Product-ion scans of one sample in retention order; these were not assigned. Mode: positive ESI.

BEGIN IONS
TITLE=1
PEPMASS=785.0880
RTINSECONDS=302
171.1340 49
276.1627 51
416.9024 53
657.2874 52
691.0887 51
694.0153 61
708.4607 54
710.1615 52
782.4741 100
782.9761 60
END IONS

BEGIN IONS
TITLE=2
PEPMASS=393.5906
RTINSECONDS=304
121.0172 88
125.0909 88
142.0838 69
184.9536 69
207.9538 67
254.9195 86
351.2466 100
353.1470 72
365.1434 88
391.2015 69
END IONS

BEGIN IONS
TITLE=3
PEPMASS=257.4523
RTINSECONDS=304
97.1128 79
125.0998 85
138.0671 85
143.0340 100
161.1320 87
209.1145 75
209.1346 79
239.1650 94
239.1954 87
255.1927 92
END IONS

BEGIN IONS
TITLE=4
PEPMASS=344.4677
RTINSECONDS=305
107.0884 56
121.0631 50
128.0474 48
162.0196 100
162.0448 44
164.0123 46
170.1229 41
221.0996 44
240.2258 86
287.1701 55
END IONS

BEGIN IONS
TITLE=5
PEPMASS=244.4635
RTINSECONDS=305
95.0807 82
97.9301 68
109.0967 79
134.9986 77
152.9774 71
166.9745 70
198.9897 100
201.0887 75
209.0424 79
216.1139 70
END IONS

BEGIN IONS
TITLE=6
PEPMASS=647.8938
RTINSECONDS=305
146.0429 84
157.1042 82
245.1366 91
413.6870 100
560.3459 98
601.2952 91
619.8522 87
639.2192 87
645.3906 89
646.2501 96
END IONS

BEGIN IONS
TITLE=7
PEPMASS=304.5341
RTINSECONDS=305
125.0775 100
131.0020 95
193.0376 72
203.1052 68
245.0649 77
250.2589 82
256.2616 68
277.1883 91
286.2761 91
287.2827 96
END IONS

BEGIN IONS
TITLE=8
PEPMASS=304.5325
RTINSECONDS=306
128.0676 92
143.9919 89
168.1591 91
182.0913 100
191.0938 87
259.2063 83
285.1710 94
286.1831 81
286.2776 87
302.2993 83
END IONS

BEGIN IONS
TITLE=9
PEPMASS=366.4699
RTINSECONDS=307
121.0740 67
183.1024 88
209.0482 76
209.1172 100
221.1469 84
257.2178 88
329.1772 69
329.9320 80
348.2625 100
349.2358 96
END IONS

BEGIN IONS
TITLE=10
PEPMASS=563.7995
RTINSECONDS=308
134.9963 66
323.1341 58
324.1685 94
332.9128 65
335.1016 61
371.2320 61
423.7911 60
429.3010 60
511.5115 79
561.3427 100
END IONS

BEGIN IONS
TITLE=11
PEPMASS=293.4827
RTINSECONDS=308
98.0935 35
147.0904 36
160.1316 100
178.9772 41
225.0544 41
227.0525 41
233.0147 38
245.0712 33
273.2410 37
275.1187 42
END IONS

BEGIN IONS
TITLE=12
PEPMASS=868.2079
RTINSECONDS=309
123.0831 81
193.9176 77
269.1328 77
359.0221 77
367.2220 79
451.1638 81
519.2936 79
761.0300 100
857.8367 82
866.3827 82
END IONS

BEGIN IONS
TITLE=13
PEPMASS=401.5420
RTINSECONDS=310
171.1379 76
199.0907 83
227.0705 71
235.0782 79
297.1997 88
335.2547 100
340.0766 93
378.1522 81
391.0935 78
399.2717 100
END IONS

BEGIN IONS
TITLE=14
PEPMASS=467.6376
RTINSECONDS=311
195.0746 70
223.1336 81
280.2272 73
326.1739 81
357.9974 73
379.2129 70
420.3008 100
435.3195 71
444.2393 73
453.3215 78
END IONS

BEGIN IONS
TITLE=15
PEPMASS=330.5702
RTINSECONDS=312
129.0918 26
181.9464 26
264.2671 70
268.1219 24
287.7300 29
294.0888 30
294.2764 100
295.2804 54
312.2857 43
313.2781 24
END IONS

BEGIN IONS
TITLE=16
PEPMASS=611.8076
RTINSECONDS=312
140.9052 100
147.0614 86
163.0365 84
234.9745 79
240.1195 100
301.0518 84
305.2535 86
419.3590 82
425.2544 86
584.7844 93
END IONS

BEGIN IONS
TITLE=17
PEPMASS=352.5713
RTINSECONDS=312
97.9753 86
123.0036 91
130.1019 87
196.0538 77
238.0769 73
267.1552 91
279.0728 77
312.8498 77
333.2083 100
350.2010 95
END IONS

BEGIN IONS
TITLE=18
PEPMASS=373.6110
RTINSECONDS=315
151.1083 41
164.9116 48
218.0486 45
246.1407 44
254.2488 100
267.2628 37
267.9039 38
290.2329 38
301.0901 40
371.2361 47
END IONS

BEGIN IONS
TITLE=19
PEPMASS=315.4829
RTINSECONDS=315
104.9785 69
125.1332 63
197.0944 67
219.9269 63
221.0335 73
263.1289 74
271.1144 69
285.2654 61
313.2029 100
313.2282 70
END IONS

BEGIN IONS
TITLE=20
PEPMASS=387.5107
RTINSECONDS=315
185.0348 35
255.2659 32
305.1704 28
322.6910 34
326.9362 38
331.1295 100
332.1357 28
347.1684 28
350.3264 27
385.2028 49
END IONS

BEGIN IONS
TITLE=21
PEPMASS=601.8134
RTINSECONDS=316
199.1667 54
355.1951 63
445.2801 55
532.8734 55
542.1257 65
565.2926 53
598.3184 60
598.3391 100
599.3299 65
599.3870 64
END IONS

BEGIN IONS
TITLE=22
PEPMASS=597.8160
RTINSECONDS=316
111.0484 62
198.9956 58
217.0980 75
402.2278 78
525.2229 59
543.4193 68
581.4034 66
595.3372 100
595.3981 83
596.3125 76
END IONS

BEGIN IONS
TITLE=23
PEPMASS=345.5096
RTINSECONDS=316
121.0961 57
129.0536 54
199.1662 100
201.1455 84
258.9826 56
263.1969 54
280.1844 63
306.9910 73
333.1167 74
343.1584 60
END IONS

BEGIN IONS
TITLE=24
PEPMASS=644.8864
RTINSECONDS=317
133.9837 74
193.0766 71
207.1143 100
332.0065 73
359.0339 71
427.7408 77
475.2950 73
573.1342 73
608.3907 81
627.4362 71
END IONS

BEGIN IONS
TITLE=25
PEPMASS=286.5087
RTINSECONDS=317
97.0992 7
112.1201 9
186.8960 7
189.1602 8
214.1446 8
238.2552 11
244.1785 8
268.2624 100
269.2657 21
284.1846 8
END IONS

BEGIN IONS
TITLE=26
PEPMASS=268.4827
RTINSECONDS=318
143.0769 79
178.1613 40
178.9269 79
179.8889 79
235.1975 81
238.2585 53
250.2561 91
251.2390 79
252.2776 49
259.1363 100
END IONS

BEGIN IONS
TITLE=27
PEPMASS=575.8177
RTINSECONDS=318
131.0888 64
221.1591 63
245.1245 68
369.2305 82
387.2371 100
388.2390 68
391.2514 63
463.2667 69
465.2900 82
565.7898 64
END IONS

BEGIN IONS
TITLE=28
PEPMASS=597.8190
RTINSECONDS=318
110.0820 52
175.0417 57
337.1739 49
413.2668 56
436.8989 50
539.1887 51
565.6526 60
594.6943 62
595.3586 100
595.9807 62
END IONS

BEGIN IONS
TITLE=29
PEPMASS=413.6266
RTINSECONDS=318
119.0795 96
121.0676 100
197.0471 83
203.1310 85
310.9635 81
316.0146 94
356.1746 76
359.2450 85
388.2743 81
411.1687 89
END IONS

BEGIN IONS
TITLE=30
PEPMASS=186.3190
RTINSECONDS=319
96.9639 73
98.9743 59
101.9493 42
123.0743 75
125.1309 68
125.9870 73
143.1268 100
145.9274 63
145.9562 61
163.1179 59
END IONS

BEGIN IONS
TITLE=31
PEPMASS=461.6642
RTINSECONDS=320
159.1231 44
225.1083 46
245.9160 61
291.2403 44
320.0945 49
331.1729 51
335.3058 43
376.9694 39
393.3093 100
433.2799 43
END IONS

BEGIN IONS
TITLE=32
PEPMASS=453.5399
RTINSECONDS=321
85.1143 100
123.0788 72
137.0591 91
145.1187 72
157.0617 70
246.0159 75
285.2788 84
315.0003 74
323.2274 68
451.3121 72
END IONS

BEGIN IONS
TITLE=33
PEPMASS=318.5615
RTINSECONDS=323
190.1326 32
198.1403 39
220.1009 34
245.1491 34
271.2879 32
282.2792 47
289.1391 36
300.2852 45
301.3214 32
316.3231 100
END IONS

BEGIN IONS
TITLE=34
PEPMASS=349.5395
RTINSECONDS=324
121.0653 63
147.0349 66
159.0277 69
163.0659 89
189.0397 60
216.1052 68
297.0098 89
312.1571 75
340.1574 74
347.1868 100
END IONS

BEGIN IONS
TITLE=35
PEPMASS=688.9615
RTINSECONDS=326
254.1232 69
341.1492 69
387.2440 69
446.0197 100
513.3047 72
569.2924 72
596.2625 70
669.3698 70
677.3975 75
686.4423 72
END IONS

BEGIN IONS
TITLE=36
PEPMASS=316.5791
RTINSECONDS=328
135.0011 62
144.1139 54
191.9751 52
197.8829 71
200.0633 47
228.8459 53
237.0071 56
257.0746 51
288.1321 47
314.3228 100
END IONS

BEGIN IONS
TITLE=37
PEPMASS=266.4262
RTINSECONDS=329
97.0971 58
116.9291 50
148.0208 83
167.0286 69
194.0036 83
206.7549 10
209.9092 15
228.9993 48
240.0025 100
255.8255 94
END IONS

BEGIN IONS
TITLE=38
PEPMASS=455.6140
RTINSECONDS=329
190.9565 92
221.1499 71
265.0815 100
300.9795 77
340.9540 73
393.2486 94
410.2024 90
412.1024 73
413.2542 100
435.2200 75
END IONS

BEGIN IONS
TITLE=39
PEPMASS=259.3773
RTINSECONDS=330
95.0885 100
191.9088 42
199.1273 93
241.0913 93
243.1968 78
257.0999 78
257.1893 93
257.2403 96
END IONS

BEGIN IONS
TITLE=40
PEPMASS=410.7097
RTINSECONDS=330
126.0985 77
154.1163 95
195.1746 68
203.0853 74
265.2531 71
301.1416 70
367.1532 88
370.1134 79
405.1770 73
408.2422 100
END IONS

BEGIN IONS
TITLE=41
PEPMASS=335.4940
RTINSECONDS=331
115.0351 71
168.0637 100
171.0349 94
248.0951 89
259.1134 89
263.0447 65
266.2066 77
308.1418 71
309.6873 75
333.2032 98
END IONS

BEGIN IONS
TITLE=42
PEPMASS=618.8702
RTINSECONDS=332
153.0908 75
171.0976 69
223.1279 73
227.1257 86
322.2660 69
397.2397 79
398.2280 81
429.2506 100
616.3441 75
617.3604 100
END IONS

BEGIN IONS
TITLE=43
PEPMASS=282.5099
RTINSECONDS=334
97.0993 94
114.9245 100
125.1312 90
136.1061 92
149.0127 96
248.2399 49
252.2746 98
253.2678 65
264.2599 76
265.2765 94
END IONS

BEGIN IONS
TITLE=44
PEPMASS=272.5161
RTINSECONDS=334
118.1155 12
135.0035 79
158.9628 75
159.0958 100
222.9974 25
224.0146 37
244.1694 65
270.3161 85
END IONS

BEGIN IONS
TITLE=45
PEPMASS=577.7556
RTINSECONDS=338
103.0410 14
142.9341 14
149.1874 16
231.1934 16
311.1229 100
312.1263 33
393.1898 14
399.0340 14
535.3012 16
575.3351 23
END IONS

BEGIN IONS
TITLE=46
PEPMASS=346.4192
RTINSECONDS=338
127.0881 35
138.9170 32
253.2168 31
291.1523 36
305.1039 30
306.1191 49
323.1130 100
337.1519 36
344.1319 32
344.1799 30
END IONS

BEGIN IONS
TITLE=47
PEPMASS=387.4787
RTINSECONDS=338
136.9228 46
145.8890 25
173.0935 45
191.1065 57
245.1417 28
305.1092 100
313.8609 22
323.1195 32
371.2520 27
382.1672 30
END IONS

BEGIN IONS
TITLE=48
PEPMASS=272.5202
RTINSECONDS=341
76.0130 96
111.1175 89
128.0543 79
153.0735 84
158.9626 100
161.1548 93
171.1028 73
192.0385 75
192.9881 77
233.1212 75
END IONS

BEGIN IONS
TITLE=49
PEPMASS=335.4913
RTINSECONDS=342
175.0785 100
241.0021 98
265.1531 67
275.1256 71
277.2151 88
279.1928 63
289.8400 75
313.1599 81
321.1813 67
333.2079 63
END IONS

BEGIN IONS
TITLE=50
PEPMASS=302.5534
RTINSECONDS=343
111.1154 57
113.0933 53
253.2738 61
254.2784 55
267.2011 51
282.2828 54
283.1793 59
284.2961 100
284.3321 54
286.3249 61
END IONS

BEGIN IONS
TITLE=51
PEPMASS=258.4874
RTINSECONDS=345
92.0196 69
175.1207 47
201.1850 70
203.1764 58
210.0277 100
221.1917 48
223.0656 59
238.1572 47
256.1951 45
256.2976 97
END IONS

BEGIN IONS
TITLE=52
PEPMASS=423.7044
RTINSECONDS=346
95.0867 14
199.1696 23
259.2451 13
303.2067 14
307.1478 13
320.2921 100
321.2940 36
377.7504 14
401.1153 15
421.2890 13
END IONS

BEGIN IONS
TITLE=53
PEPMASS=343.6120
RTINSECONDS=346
93.0722 24
105.1009 24
180.8561 23
276.1496 27
282.2801 100
283.2740 26
284.2852 28
298.0808 25
322.1055 25
331.8361 27
END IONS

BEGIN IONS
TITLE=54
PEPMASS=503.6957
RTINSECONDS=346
199.1668 82
297.2261 74
367.2758 61
385.2538 61
460.9146 64
486.3754 66
487.3148 69
500.9486 61
501.2696 66
501.3199 100
END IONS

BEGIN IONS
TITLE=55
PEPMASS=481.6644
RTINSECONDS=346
169.0817 83
241.1414 87
243.0668 80
263.1581 97
363.9853 90
389.1961 87
437.3232 85
457.2232 100
479.2621 100
479.2911 82
END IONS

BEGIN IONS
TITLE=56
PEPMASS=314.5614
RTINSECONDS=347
145.8506 27
193.1955 33
208.0860 37
209.0974 32
219.2107 34
223.1339 43
224.0561 27
275.1983 42
296.2919 100
297.2879 30
END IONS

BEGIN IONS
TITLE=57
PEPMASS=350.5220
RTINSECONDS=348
122.0305 25
140.0366 100
142.0294 27
152.0195 21
158.0160 15
235.0237 23
293.1586 23
333.2074 19
343.0368 25
348.1925 19
END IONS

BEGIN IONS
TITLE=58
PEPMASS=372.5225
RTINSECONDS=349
163.0190 42
190.9594 44
209.0025 47
220.9402 42
265.1629 45
268.2624 100
278.1833 58
283.0555 59
310.1256 63
351.2022 54
END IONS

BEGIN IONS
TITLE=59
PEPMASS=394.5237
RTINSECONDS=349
151.0742 58
209.0428 60
272.8338 90
288.3518 73
294.8403 63
306.1097 69
332.1769 100
360.1958 90
391.6884 67
392.2351 75
END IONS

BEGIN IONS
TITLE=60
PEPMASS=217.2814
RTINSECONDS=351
101.0314 89
103.0490 67
111.1363 11
120.8728 100
166.0530 44
174.9994 67
205.0208 89
END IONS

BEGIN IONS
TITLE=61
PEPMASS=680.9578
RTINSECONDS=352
151.1106 38
227.2014 53
239.1525 41
303.2062 41
384.7964 44
677.3439 42
677.3901 48
677.9209 100
679.3306 42
679.4135 57
END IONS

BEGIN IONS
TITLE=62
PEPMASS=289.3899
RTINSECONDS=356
128.1149 91
152.1542 67
163.8555 11
177.0303 91
194.1255 38
233.0890 80
234.0910 60
273.2236 71
275.7527 100
287.0690 89
END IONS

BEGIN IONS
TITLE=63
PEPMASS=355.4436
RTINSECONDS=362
132.1042 23
170.2113 24
182.0378 28
265.1400 23
296.2896 22
313.1860 100
315.2122 23
319.2836 25
331.2237 22
334.2175 23
END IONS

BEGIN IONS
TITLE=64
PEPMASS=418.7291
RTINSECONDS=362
215.0537 61
296.1705 93
298.1527 70
312.3401 100
335.1566 64
353.1696 71
354.2247 56
356.3434 76
357.1588 85
417.0933 56
END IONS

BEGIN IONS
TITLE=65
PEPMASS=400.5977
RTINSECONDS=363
123.1141 39
154.9326 42
156.9473 38
195.8368 49
296.2946 100
303.2897 40
311.1914 38
343.9990 40
347.2018 44
357.1555 89
END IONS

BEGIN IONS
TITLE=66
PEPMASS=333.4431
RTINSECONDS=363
154.0868 13
203.1082 17
218.1603 14
238.1508 17
242.9891 10
246.1126 10
253.2116 100
254.2168 19
256.0262 9
295.8008 12
END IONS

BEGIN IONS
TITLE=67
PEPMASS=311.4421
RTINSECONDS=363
107.0493 84
135.0426 100
149.0975 75
156.0986 73
195.7978 84
207.1886 93
220.0951 75
228.9602 82
309.1242 88
309.2291 82
END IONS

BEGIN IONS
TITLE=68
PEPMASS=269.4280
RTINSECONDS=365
111.0755 15
112.1179 47
113.1313 64
140.0329 49
209.1116 28
222.1007 41
226.0046 40
267.1514 100
267.1912 52
END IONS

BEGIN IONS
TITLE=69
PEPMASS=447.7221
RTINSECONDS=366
104.0896 59
225.1681 56
237.0622 64
277.2183 81
297.7681 63
338.2632 55
344.9775 55
383.1945 65
407.1461 59
445.3111 100
END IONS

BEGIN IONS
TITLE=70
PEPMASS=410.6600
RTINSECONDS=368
97.0286 70
167.0004 74
277.1886 86
281.2008 79
303.9518 67
310.3113 75
325.1474 97
340.2236 60
371.1634 65
389.2391 100
END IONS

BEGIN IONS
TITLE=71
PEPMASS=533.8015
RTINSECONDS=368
135.0047 100
136.0247 84
316.9485 80
355.1540 98
387.2047 82
389.1684 95
471.1444 82
473.0074 86
482.1767 87
531.3547 98
END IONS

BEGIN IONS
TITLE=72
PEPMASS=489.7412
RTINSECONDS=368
115.0587 81
134.9987 64
184.1024 81
318.2217 90
365.1491 61
411.1582 56
425.1770 56
447.2135 81
473.3190 61
487.3190 100
END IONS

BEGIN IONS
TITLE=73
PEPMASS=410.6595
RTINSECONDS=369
132.1020 61
200.8859 76
209.0484 64
236.0495 64
265.1757 76
310.2997 67
366.8373 60
367.2490 66
371.1619 100
408.1986 80
END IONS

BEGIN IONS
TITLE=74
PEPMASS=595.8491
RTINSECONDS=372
108.0893 36
146.0909 32
149.0271 36
155.0961 35
306.3150 30
475.5550 34
503.3201 39
577.1353 100
578.1349 52
587.5981 36
END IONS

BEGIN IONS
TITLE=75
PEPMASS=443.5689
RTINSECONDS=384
109.0947 52
142.9388 68
275.1089 56
318.3954 57
319.2195 100
362.8093 52
363.2414 56
383.1438 56
407.7282 54
425.2301 70
END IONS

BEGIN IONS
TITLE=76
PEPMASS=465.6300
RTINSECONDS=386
117.0714 8
187.1002 9
288.7338 8
339.1533 10
373.2171 9
385.2908 100
386.2953 32
387.2936 15
431.2621 12
439.7273 9
END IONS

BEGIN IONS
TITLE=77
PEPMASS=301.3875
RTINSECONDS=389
98.9743 66
171.0975 70
173.1568 100
200.9365 66
233.1546 59
239.1312 75
245.1928 67
245.2239 59
258.2433 73
298.2214 62
END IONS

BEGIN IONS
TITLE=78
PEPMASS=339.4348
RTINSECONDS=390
142.9436 25
174.8942 18
182.9569 35
292.1850 24
301.1381 100
301.1673 19
319.1449 24
323.1558 19
337.1371 18
337.2540 23
END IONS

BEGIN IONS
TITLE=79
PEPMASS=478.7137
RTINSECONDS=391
285.1410 22
286.1430 25
405.2182 21
418.2153 21
433.0688 20
434.2543 100
435.2602 26
436.0880 22
449.2815 37
474.3018 27
END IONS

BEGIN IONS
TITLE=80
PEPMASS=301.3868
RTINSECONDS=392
137.1314 43
213.0019 68
213.1558 51
229.0386 100
243.2157 46
253.0364 52
281.2409 60
282.0455 46
299.1808 58
299.2978 48
END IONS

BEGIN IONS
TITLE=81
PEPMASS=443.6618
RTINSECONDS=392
151.8920 12
220.9608 13
231.1299 13
273.0605 15
321.2419 12
333.0983 25
334.0940 12
415.2306 15
441.2658 100
441.7603 42
END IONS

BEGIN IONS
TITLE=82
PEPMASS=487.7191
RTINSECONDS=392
133.0834 18
154.8336 18
286.1095 18
287.1469 19
333.0948 22
357.2567 21
407.3318 100
408.3393 25
485.2903 74
485.7928 69
END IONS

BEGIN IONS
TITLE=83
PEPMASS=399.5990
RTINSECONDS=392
107.0823 73
209.1204 58
216.1873 60
254.2436 52
296.2951 71
329.6760 54
334.2213 55
340.3852 52
397.2326 100
397.7290 63
END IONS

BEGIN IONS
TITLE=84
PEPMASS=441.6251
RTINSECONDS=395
297.0749 81
302.1680 75
315.1782 79
315.9401 100
326.2710 100
338.3289 79
355.2887 84
375.2293 89
394.1289 75
399.2006 77
END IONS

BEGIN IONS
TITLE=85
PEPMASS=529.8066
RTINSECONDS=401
161.1268 84
165.0881 79
201.1624 82
215.1472 88
375.1410 84
389.2902 100
451.3208 95
490.2969 82
494.2430 88
498.2538 88
END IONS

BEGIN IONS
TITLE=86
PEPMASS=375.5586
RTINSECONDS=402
121.0655 71
140.0379 88
169.1930 81
197.0416 65
249.2188 62
329.6691 100
330.9382 73
333.1895 98
368.2108 98
373.1019 73
END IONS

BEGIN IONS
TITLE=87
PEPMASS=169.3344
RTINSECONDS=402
85.1841 63
128.1310 63
138.9828 100
END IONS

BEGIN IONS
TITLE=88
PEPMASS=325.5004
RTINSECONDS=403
119.0861 49
170.9728 48
180.1105 47
199.0826 49
249.2501 51
252.7581 43
277.0960 41
282.9317 42
285.2780 100
320.2389 42
END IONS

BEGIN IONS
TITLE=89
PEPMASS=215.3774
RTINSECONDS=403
86.9280 58
115.0737 83
117.0907 51
128.9813 75
129.9886 54
136.9917 85
168.0382 66
179.1799 78
181.1639 75
196.1099 100
END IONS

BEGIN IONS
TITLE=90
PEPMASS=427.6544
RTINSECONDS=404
251.1445 86
262.0749 88
263.7426 76
298.1530 78
311.3034 100
321.2115 71
337.2214 76
369.2993 81
411.3441 72
425.2756 91
END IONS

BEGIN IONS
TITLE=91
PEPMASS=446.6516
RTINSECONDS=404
135.0011 80
145.8675 69
186.0132 72
205.1236 74
388.1763 94
403.1979 90
418.7163 92
424.3366 100
444.2987 71
444.3364 77
END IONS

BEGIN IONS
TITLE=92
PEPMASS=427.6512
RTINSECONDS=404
172.8926 21
217.1537 25
286.1734 25
300.2209 21
311.2301 23
311.2929 100
324.3301 23
424.7768 39
425.2765 29
425.9075 23
END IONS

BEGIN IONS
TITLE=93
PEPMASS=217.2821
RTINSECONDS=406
130.9382 95
139.9881 82
143.9704 80
151.9727 55
203.0655 100
215.2666 73
END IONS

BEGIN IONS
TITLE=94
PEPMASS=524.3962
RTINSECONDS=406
245.1317 100
282.1588 66
313.7900 62
356.7112 64
384.2035 64
404.7367 86
420.7903 77
443.3633 68
505.3568 65
521.5036 92
END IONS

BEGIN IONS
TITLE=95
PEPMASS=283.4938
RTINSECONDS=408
98.9980 61
112.9641 100
147.1434 39
167.1391 63
170.9777 94
222.1602 91
246.9152 98
247.2529 72
265.2563 59
267.2268 98
END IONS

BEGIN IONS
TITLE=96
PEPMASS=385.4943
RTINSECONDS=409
198.1096 85
223.0625 81
268.0994 92
271.1636 100
297.2843 71
324.3300 92
328.9286 69
333.1896 75
354.1461 86
361.2537 73
END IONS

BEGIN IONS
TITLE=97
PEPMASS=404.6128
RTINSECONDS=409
140.0410 100
153.0268 34
220.9342 31
228.1513 34
257.1129 33
283.2663 35
287.0997 37
310.3813 39
363.1957 80
385.1717 37
END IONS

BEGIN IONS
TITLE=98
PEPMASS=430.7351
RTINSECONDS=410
158.9676 9
174.2188 10
217.0950 10
271.2160 8
294.9392 10
311.2922 100
312.2946 31
384.8398 10
428.2591 9
428.3713 13
END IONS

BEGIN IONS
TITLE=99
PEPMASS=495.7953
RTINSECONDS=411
124.0784 100
133.9790 68
169.1954 100
210.1169 100
227.1337 73
239.1835 75
243.1442 70
327.2021 78
350.7101 75
453.1821 88
END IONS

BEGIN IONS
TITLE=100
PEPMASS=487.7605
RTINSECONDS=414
111.0462 66
136.0850 63
313.0718 60
355.1876 66
377.3675 65
406.1672 65
467.3906 66
476.7748 59
480.3609 65
485.2942 100
END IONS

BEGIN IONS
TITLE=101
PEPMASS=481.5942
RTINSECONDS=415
99.0456 86
177.1138 94
195.1358 72
204.8869 69
209.1490 69
376.1780 69
435.6685 95
463.7722 70
479.3285 100
479.9510 81
END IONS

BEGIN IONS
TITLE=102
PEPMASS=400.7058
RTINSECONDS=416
171.0923 23
203.0033 33
221.1263 38
281.2440 29
311.2938 100
339.2591 50
365.8547 25
369.1843 26
398.8708 25
398.9900 25
END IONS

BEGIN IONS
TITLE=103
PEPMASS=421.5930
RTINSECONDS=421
177.1138 61
247.7194 63
255.2240 100
313.9806 46
325.1616 47
329.6722 60
415.1817 51
416.2241 51
419.2751 71
419.7571 54
END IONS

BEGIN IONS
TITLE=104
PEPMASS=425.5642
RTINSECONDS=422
90.9540 100
133.1013 87
135.0843 83
255.2310 96
283.2228 83
288.9228 87
295.3528 85
359.0337 68
386.1836 77
409.3449 68
END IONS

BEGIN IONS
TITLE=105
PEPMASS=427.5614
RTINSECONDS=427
106.8970 94
149.0245 83
226.9476 100
233.9205 89
282.0151 68
291.0806 85
305.1111 70
311.2885 70
383.3851 62
404.7407 72
END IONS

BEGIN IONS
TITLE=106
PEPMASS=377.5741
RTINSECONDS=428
133.0731 44
195.1236 100
223.0414 45
241.0731 54
281.8648 58
287.8820 41
290.8906 63
318.2355 45
331.9806 35
334.7048 49
END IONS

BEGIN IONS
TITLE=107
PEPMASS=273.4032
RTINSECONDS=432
129.0716 47
135.0034 45
176.9816 41
177.0875 49
188.8539 58
193.1042 42
229.2133 100
230.2162 100
231.2176 53
271.0719 42
END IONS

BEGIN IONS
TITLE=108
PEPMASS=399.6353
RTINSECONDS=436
109.0988 94
115.0861 98
121.1156 88
123.0764 100
161.1748 98
267.1877 92
274.9405 94
311.2964 85
381.3465 87
397.2691 83
END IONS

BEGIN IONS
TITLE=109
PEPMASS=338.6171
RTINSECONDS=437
123.9940 82
139.1443 78
156.1381 65
177.1692 92
209.1832 65
212.1980 68
251.2794 100
300.1927 77
305.3089 70
321.3140 87
END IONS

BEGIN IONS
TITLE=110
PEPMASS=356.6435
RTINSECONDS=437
99.0652 11
155.1864 14
156.1480 13
260.1903 12
264.2330 12
309.8412 12
321.3177 18
338.3399 100
339.3422 19
339.3759 12
END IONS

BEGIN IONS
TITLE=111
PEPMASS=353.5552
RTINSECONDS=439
113.0758 12
134.9802 14
137.1359 12
180.0275 13
218.9219 10
313.2918 19
321.3175 26
331.3033 19
338.3414 100
349.3067 14
END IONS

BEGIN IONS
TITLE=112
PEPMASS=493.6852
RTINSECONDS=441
102.0679 25
127.0858 21
133.0755 26
136.0061 22
360.8831 21
382.1711 23
398.8749 21
412.8057 26
413.3199 100
457.7336 25
END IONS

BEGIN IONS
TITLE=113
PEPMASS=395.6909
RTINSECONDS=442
129.0693 74
145.1102 100
221.2269 83
234.0820 96
247.0967 85
261.2829 85
269.1361 77
316.9239 79
339.2041 92
393.2098 79
END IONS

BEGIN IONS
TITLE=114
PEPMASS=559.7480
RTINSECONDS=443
125.0976 52
155.0986 88
209.1146 53
234.1369 53
479.3961 67
533.9926 96
534.3210 100
542.9924 65
553.2767 58
553.5482 51
END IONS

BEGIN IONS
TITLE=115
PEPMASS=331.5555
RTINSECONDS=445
125.1287 19
139.1421 14
221.2238 21
239.2357 62
240.2410 29
257.2457 18
289.1610 13
313.1033 14
313.2718 100
314.2728 28
END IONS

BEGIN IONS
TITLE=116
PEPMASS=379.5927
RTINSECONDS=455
170.9964 74
198.2556 98
281.9056 100
312.1613 83
321.2281 69
340.2058 63
367.8445 94
373.7133 78
377.7934 80
378.0331 91
END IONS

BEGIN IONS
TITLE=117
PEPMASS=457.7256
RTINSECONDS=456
167.1008 89
173.1387 83
181.1238 75
184.8862 89
241.7753 83
361.1935 85
397.9501 77
405.9391 75
434.8348 87
435.2539 100
END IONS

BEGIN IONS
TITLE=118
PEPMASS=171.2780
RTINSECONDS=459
82.8917 78
97.0992 100
156.0689 59
END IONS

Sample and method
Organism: Homo sapiens
Mass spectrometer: maXis
Extract: ethanol-water (1:1)
Material: skin swab
Clinical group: healthy
Method: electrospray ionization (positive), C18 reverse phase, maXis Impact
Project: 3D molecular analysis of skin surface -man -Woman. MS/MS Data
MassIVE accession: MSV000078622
